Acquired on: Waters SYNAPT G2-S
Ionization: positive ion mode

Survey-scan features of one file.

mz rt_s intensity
149.024 527 1.7e3
277.214 527 1.2e3
100.511 527 7.0e2
551.436 527 3.4e2
399.247 527 3.1e2
116.974 527 2.5e2
111.092 527 1.8e2
661.902 532 4.5e2
397.324 532 3.7e2
526.836 535 1.1e3
349.235 535 8.2e2
283.224 540 2.1e3
766.531 540 1.8e3
327.251 540 1.3e3
345.238 540 1.3e3
321.240 540 1.2e3
265.253 540 7.6e2
487.324 540 6.5e2
343.223 540 6.2e2
174.090 540 4.7e2
133.931 540 2.7e2
590.426 544 2.0e3
291.230 544 1.6e3
550.431 544 1.3e3
663.459 544 5.6e2
557.095 544 2.6e2
108.068 544 2.3e2
282.280 547 1.9e3
363.250 547 1.6e3
619.439 547 1.4e3
366.239 547 9.2e2
531.348 547 4.9e2
577.372 547 3.2e2
531.385 552 1.1e3
305.246 555 1.6e3
487.360 555 1.3e3
399.212 555 8.3e2
307.225 555 7.5e2
533.347 555 5.6e2
311.126 555 4.1e2
